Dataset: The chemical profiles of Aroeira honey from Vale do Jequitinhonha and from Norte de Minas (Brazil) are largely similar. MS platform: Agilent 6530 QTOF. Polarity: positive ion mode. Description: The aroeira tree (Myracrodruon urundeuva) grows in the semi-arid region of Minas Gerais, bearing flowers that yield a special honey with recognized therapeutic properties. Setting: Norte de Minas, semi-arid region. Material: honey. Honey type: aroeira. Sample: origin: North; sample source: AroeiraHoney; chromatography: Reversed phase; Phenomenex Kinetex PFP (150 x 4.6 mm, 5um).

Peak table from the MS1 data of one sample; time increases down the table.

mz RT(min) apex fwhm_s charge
547.140 6.62 1.4e3 5 -
752.153 6.62 1.4e3 6 -
234.062 6.62 1.4e3 3 -
723.201 6.62 1.4e3 5 -
578.158 6.62 1.3e3 4 -
499.165 6.62 1.3e3 6 -
101.038 6.62 1.2e3 6 -
569.122 6.62 1.2e3 7 -
205.038 6.62 1.1e3 3 -
679.231 6.62 1.1e3 9 -
721.212 6.62 1.0e3 9 1
491.264 6.62 1.0e3 8 -
266.129 6.62 1.0e3 7 -
236.090 6.62 9.8e2 4 -
520.204 6.63 4.4e3 4 1
148.076 6.63 4.3e3 6 -
255.983 6.63 3.8e3 5 1
144.081 6.63 3.6e3 6 -
385.085 6.63 2.8e3 3 1
250.039 6.63 2.5e3 5 -
701.212 6.63 2.4e3 4 -
515.188 6.63 2.3e3 6 1
542.185 6.63 2.1e3 4 1
407.067 6.63 1.5e3 4 -
230.079 6.63 1.4e3 6 -
120.796 6.63 1.2e3 4 -
381.053 6.63 1.1e3 14 -
384.092 6.63 1.0e3 3 -
726.215 6.63 1.0e3 3 -
293.172 6.63 1.0e3 7 -
391.285 6.64 2.9e3 11 -
391.095 6.64 2.8e3 5 -
553.146 6.64 2.3e3 5 1
572.140 6.64 1.8e3 3 -
556.171 6.64 1.8e3 4 -
120.048 6.64 1.3e3 9 -
292.027 6.64 1.2e3 10 -
528.142 6.65 2.7e3 8 -
117.058 6.65 1.7e3 7 -
317.985 6.65 1.2e3 5 -
397.111 6.65 1.0e3 4 -
339.105 6.66 3.2e3 6 -
365.106 6.66 3.1e3 12 -
302.009 6.66 2.0e3 7 -
168.091 6.66 1.1e3 8 -
544.110 6.66 1.0e3 9 -
121.030 6.67 2.5e3 7 -
299.114 6.67 1.0e3 5 -
141.959 6.68 1.0e3 11 -
454.170 6.69 1.2e3 7 -
194.117 6.69 1.2e3 8 -
320.125 6.71 4.4e3 5 -
321.141 6.71 1.9e3 3 -
136.076 6.71 1.1e3 7 -
232.133 6.72 2.2e3 5 -
120.954 6.72 1.5e3 6 -
279.156 6.73 1.0e3 4 -
220.119 6.74 4.5e3 5 -
202.108 6.74 2.1e3 5 -
184.097 6.74 1.6e3 4 -
170.995 6.74 1.4e3 7 -
120.907 6.74 1.2e3 17 -
266.133 6.74 9.8e2 6 -
107.085 6.74 9.7e2 3 -
111.044 6.75 1.3e3 2 -
150.091 6.75 1.1e3 9 -
393.297 6.76 1.6e3 4 -
195.065 6.76 1.0e3 4 -
254.141 6.77 1.2e3 4 -
109.029 6.78 2.4e3 19 -
126.949 6.78 1.3e3 8 -
124.041 6.78 1.1e3 4 -
390.178 6.78 9.8e2 5 -
283.122 6.78 2.4e3 3 -
121.029 6.78 1.8e3 8 -
446.203 6.79 1.7e3 7 1
108.082 6.79 9.8e2 6 -
162.131 6.80 1.1e3 16 -
441.803 6.80 1.1e3 20 -
319.131 6.80 1.1e3 3 -
209.100 6.80 1.0e3 4 -
141.957 6.82 1.1e3 4 -
303.145 6.82 1.0e3 4 -
392.289 6.83 1.0e3 10 -
274.119 6.84 1.9e3 5 -
166.960 6.84 1.1e3 12 -
110.072 6.85 4.4e3 5 -
258.125 6.85 1.2e3 5 -
174.990 6.85 1.1e3 24 -
241.944 6.86 1.9e3 24 -
230.130 6.86 1.9e3 4 -
230.175 6.86 1.3e3 5 -
256.109 6.86 1.1e3 4 -
156.076 6.87 1.3e3 4 -
342.106 6.87 1.1e3 5 -
234.113 6.88 1.3e3 7 -
107.071 6.88 1.2e3 8 -
148.077 6.88 1.2e3 3 -
501.157 6.88 1.1e3 4 -
223.065 6.88 9.7e2 7 -
221.093 6.88 4.3e3 12 1
191.118 6.88 2.5e3 4 -
173.109 6.88 1.5e3 4 -
298.129 6.89 4.2e3 7 1
217.105 6.89 3.8e3 27 -
157.077 6.89 1.3e3 8 -
216.122 6.89 1.2e3 10 -
252.123 6.89 1.0e3 7 -
262.108 6.90 1.6e3 7 -
188.071 6.90 1.6e3 4 -
230.083 6.90 1.1e3 5 -
186.967 6.90 9.9e2 6 -
529.155 6.90 9.8e2 3 -
120.044 6.91 1.4e3 5 -
247.109 6.91 1.3e3 4 -
389.133 6.91 1.2e3 5 -
114.946 6.91 1.1e3 6 -
146.060 6.92 4.0e3 4 -
192.066 6.92 2.4e3 4 -
174.055 6.92 2.4e3 4 -
153.139 6.92 1.5e3 25 -
205.096 6.92 1.2e3 5 -
158.061 6.93 4.1e3 13 -
194.118 6.93 1.9e3 30 -
118.065 6.93 1.9e3 4 -
132.083 6.93 1.3e3 5 -
237.086 6.93 1.3e3 2 -
148.039 6.93 1.2e3 5 -
339.155 6.93 1.2e3 4 -
419.315 6.93 1.0e3 27 -
190.088 6.94 1.5e3 7 -
167.034 6.94 1.4e3 46 -
401.194 6.94 1.1e3 4 -
160.075 6.94 3.9e3 8 -
124.990 6.94 1.0e3 4 -
265.024 6.95 1.8e3 28 -
152.903 6.95 1.4e3 18 -
154.977 6.95 9.9e2 6 -
149.059 6.96 1.3e3 3 -
414.271 6.97 1.9e3 13 -
126.968 6.97 1.1e3 18 -
543.181 6.97 1.1e3 4 -
341.123 6.97 9.7e2 3 -
140.958 6.99 1.5e3 34 -
152.981 6.99 1.4e3 42 -
110.070 6.99 1.2e3 4 -
118.919 6.99 3.1e3 48 -
123.117 6.99 1.3e3 16 -
159.064 6.99 1.2e3 8 -
111.044 7.02 1.2e3 32 -
116.072 7.02 1.1e3 9 -
104.010 7.02 1.1e3 6 -
176.070 7.03 1.3e3 16 -
227.126 7.04 1.1e3 4 -
129.055 7.04 1.0e3 22 -
204.060 7.04 9.7e2 15 -
110.071 7.05 1.8e3 11 -
141.959 7.05 1.3e3 19 -
294.132 7.05 1.0e3 7 -
129.101 7.05 1.2e3 8 -
120.910 7.05 9.7e2 9 -
419.314 7.06 9.7e2 4 -
279.160 7.08 1.6e3 25 -
257.090 7.08 1.3e3 4 -
367.150 7.08 1.1e3 6 -
255.271 7.08 1.1e3 4 -
121.029 7.09 3.3e3 9 -
260.092 7.09 1.6e3 4 -
141.002 7.09 1.0e3 6 -
317.113 7.10 1.9e3 3 1
161.061 7.10 1.7e3 15 -
167.033 7.10 1.2e3 17 -
297.241 7.10 1.9e3 10 -
315.159 7.10 1.8e3 7 -
134.894 7.10 1.4e3 53 -
134.943 7.10 1.2e3 5 -
132.081 7.11 3.0e3 7 -
136.077 7.11 1.2e3 4 -
329.173 7.12 2.1e3 25 -
216.124 7.12 1.2e3 5 -
162.132 7.12 1.2e3 13 -
943.993 7.12 1.1e3 39 -
126.948 7.12 1.1e3 12 -
289.154 7.13 2.2e3 4 -
120.954 7.13 1.5e3 22 -
313.178 7.13 1.2e3 3 -
219.048 7.13 1.0e3 17 -
104.056 7.13 9.8e2 8 -
243.122 7.14 1.5e3 5 -
501.155 7.14 1.1e3 4 -
107.050 7.15 3.1e3 6 -
216.978 7.15 1.2e3 18 -
303.146 7.15 1.1e3 8 -
512.374 7.15 2.7e3 5 1
309.095 7.15 2.0e3 3 -
446.205 7.16 2.0e3 5 -
529.153 7.16 1.3e3 4 -
122.969 7.17 1.4e3 46 -
371.121 7.17 1.1e3 4 -
145.076 7.18 1.6e3 4 -
134.096 7.18 1.5e3 10 -
152.903 7.18 1.2e3 14 -
144.101 7.20 1.2e3 6 -
231.086 7.20 1.2e3 10 -
382.150 7.20 1.0e3 31 -
446.201 7.21 2.3e3 12 1
345.112 7.21 1.1e3 5 -
179.070 7.21 1.0e3 8 -
114.950 7.21 1.0e3 17 -
339.105 7.21 1.8e3 12 -
299.115 7.21 1.2e3 4 -
273.185 7.21 1.2e3 26 -
216.983 7.22 1.0e3 6 -
223.064 7.22 9.7e2 6 -
232.135 7.23 2.0e3 9 -
111.010 7.24 9.9e2 23 -
285.154 7.25 4.4e3 17 -
190.087 7.25 2.7e3 33 -
173.107 7.26 2.9e3 5 -
289.098 7.26 1.4e3 7 -
303.143 7.26 1.1e3 13 -
279.157 7.26 1.2e3 8 -
123.116 7.28 1.7e3 14 -
286.157 7.28 1.2e3 15 -
133.053 7.29 3.7e3 4 -
149.060 7.29 2.9e3 4 -
166.086 7.29 2.3e3 5 -
192.102 7.29 1.5e3 7 -
271.113 7.29 1.2e3 5 -
117.058 7.30 3.3e3 7 -
166.088 7.30 2.3e3 6 -
180.088 7.30 1.3e3 4 -
109.101 7.30 1.2e3 11 -
123.099 7.30 1.1e3 5 -
135.043 7.31 1.3e3 5 -
154.977 7.31 1.2e3 14 -
119.087 7.32 1.0e3 3 -
132.045 7.32 1.0e3 5 -
395.183 7.32 1.8e3 4 -
292.117 7.32 1.4e3 9 -
191.118 7.32 1.4e3 4 -
108.081 7.32 1.2e3 4 -
492.146 7.32 9.8e2 4 -
236.131 7.33 1.2e3 7 -
140.988 7.33 1.0e3 7 -
101.039 7.34 3.0e3 4 -
160.076 7.34 2.3e3 4 -
142.087 7.34 2.1e3 4 -
228.040 7.34 1.2e3 3 -
248.128 7.34 1.1e3 14 -
129.051 7.34 9.7e2 5 -
124.076 7.35 4.5e3 4 -
167.050 7.35 3.9e3 6 -
109.045 7.35 2.8e3 4 -
111.061 7.35 2.5e3 5 -
123.060 7.35 2.3e3 5 -
329.169 7.35 1.5e3 8 -
365.106 7.35 1.5e3 18 -
137.063 7.35 1.1e3 6 -
222.025 7.35 1.1e3 5 -
105.037 7.35 9.6e2 9 -
244.941 7.36 1.5e3 7 -
389.176 7.36 1.2e3 4 -
128.144 7.37 3.6e3 19 -
137.964 7.37 1.3e3 4 -
389.180 7.37 1.1e3 9 -
292.119 7.37 1.5e3 13 -
353.303 7.37 1.5e3 24 -
176.070 7.38 1.3e3 18 -
140.956 7.38 1.1e3 18 -
134.942 7.38 1.1e3 10 -
509.179 7.39 1.2e3 4 -
116.931 7.41 1.7e3 12 -
157.010 7.41 1.1e3 5 -
265.024 7.42 1.8e3 19 -
185.111 7.42 1.4e3 29 -
151.031 7.42 1.0e3 6 -
145.076 7.42 1.4e3 4 -
152.983 7.42 1.4e3 5 -
380.133 7.42 1.2e3 13 -
127.036 7.42 1.0e3 6 -
216.979 7.42 1.0e3 21 -
241.944 7.43 2.2e3 187 -
305.114 7.43 1.8e3 4 -
334.140 7.43 1.2e3 2 -
131.069 7.43 1.1e3 19 -
258.170 7.44 1.7e3 17 -
365.108 7.44 1.2e3 7 -
135.053 7.45 2.2e3 4 -
137.096 7.45 9.9e2 4 -
132.083 7.46 1.2e3 6 -
207.032 7.46 9.7e2 8 -
154.051 7.47 3.0e3 5 -
222.114 7.47 1.3e3 7 -
219.052 7.47 1.1e3 3 -
395.181 7.48 2.7e3 3 1
365.103 7.48 1.5e3 4 -
279.162 7.48 1.4e3 11 -
176.107 7.48 4.5e3 5 1
149.059 7.48 2.3e3 13 -
120.954 7.48 1.5e3 53 -
159.066 7.49 2.5e3 5 -
167.034 7.49 1.4e3 11 -
393.293 7.50 1.5e3 5 -
241.106 7.50 1.3e3 5 -
419.310 7.50 9.7e2 4 -
133.065 7.51 1.3e3 9 -
109.944 7.51 1.1e3 3 -
104.009 7.51 9.9e2 22 -
515.173 7.52 3.3e3 4 1
322.129 7.52 1.8e3 4 -
297.241 7.52 1.6e3 16 -
123.117 7.52 1.4e3 10 -
135.043 7.52 1.1e3 22 -
310.093 7.53 1.5e3 8 -
267.130 7.53 1.3e3 4 -
289.120 7.53 1.1e3 4 -
273.185 7.54 1.6e3 10 -
174.148 7.54 1.3e3 8 -
126.968 7.54 1.2e3 40 -
146.061 7.55 2.6e3 4 -
170.996 7.55 1.8e3 17 -
135.046 7.55 1.5e3 5 -
279.158 7.55 1.5e3 7 -
220.134 7.56 3.4e3 4 -
133.928 7.56 2.2e3 18 -
152.903 7.56 1.4e3 25 -
308.115 7.56 9.7e2 6 -
322.202 7.57 4.1e3 6 -
373.184 7.58 3.7e3 4 1
178.086 7.58 9.7e2 17 -
137.060 7.59 3.3e3 7 -
165.056 7.59 1.6e3 5 -
129.103 7.59 1.4e3 16 -
122.067 7.59 1.1e3 4 -
542.182 7.59 1.0e3 5 -
597.069 7.59 1.0e3 2 -
327.107 7.59 1.0e3 6 -
367.101 7.59 4.5e3 5 1
502.192 7.60 1.8e3 10 1
329.172 7.60 1.5e3 17 -
581.096 7.60 1.3e3 4 -
203.082 7.60 1.2e3 4 -
281.103 7.60 1.2e3 3 -
391.202 7.60 1.1e3 4 -
371.167 7.60 1.1e3 4 -
109.064 7.61 1.2e3 8 -
136.075 7.62 3.0e3 5 -
279.162 7.62 1.1e3 5 -
382.150 7.62 1.0e3 4 -
313.178 7.62 9.7e2 22 -
127.039 7.63 2.4e3 27 -
141.957 7.63 1.2e3 12 -
302.198 7.63 9.7e2 8 -
126.949 7.64 1.2e3 28 -
284.148 7.64 1.1e3 3 -
282.127 7.64 1.0e3 4 -
170.998 7.64 1.4e3 5 -
202.088 7.64 1.1e3 4 -
134.942 7.65 1.3e3 12 -
298.098 7.66 2.1e3 4 -
111.044 7.66 1.5e3 9 -
291.136 7.67 2.3e3 4 -
149.061 7.67 1.5e3 5 -
193.098 7.67 1.0e3 7 -
398.179 7.68 2.4e3 5 -
310.093 7.68 1.4e3 3 -
217.105 7.68 1.4e3 7 -
194.118 7.68 1.0e3 8 -
153.138 7.69 3.5e3 38 -
281.136 7.69 2.0e3 6 -
149.058 7.69 1.7e3 11 -
402.117 7.69 1.1e3 4 -
341.262 7.69 1.0e3 6 -
115.960 7.69 9.9e2 8 -
334.129 7.70 2.2e3 5 1
196.097 7.71 2.4e3 12 -
297.241 7.71 1.4e3 13 -
165.102 7.72 4.1e3 4 -
244.942 7.72 1.8e3 67 -
216.981 7.72 1.3e3 5 -
126.968 7.72 1.2e3 4 -
389.177 7.72 1.2e3 4 -
138.093 7.72 1.0e3 4 -
121.064 7.73 4.5e3 6 -
118.919 7.73 3.3e3 84 -
312.144 7.73 3.1e3 12 -
240.942 7.73 2.4e3 3 -
208.098 7.73 1.3e3 13 -
150.093 7.73 1.3e3 7 -
105.070 7.74 2.9e3 8 -
238.144 7.74 2.9e3 5 -
381.144 7.74 2.8e3 28 -
133.063 7.74 1.3e3 6 -
162.091 7.74 1.2e3 6 -
106.973 7.74 9.8e2 9 -
294.134 7.75 4.5e3 12 1
113.964 7.75 2.7e3 19 -
275.107 7.75 2.1e3 6 -
161.061 7.75 2.0e3 22 -
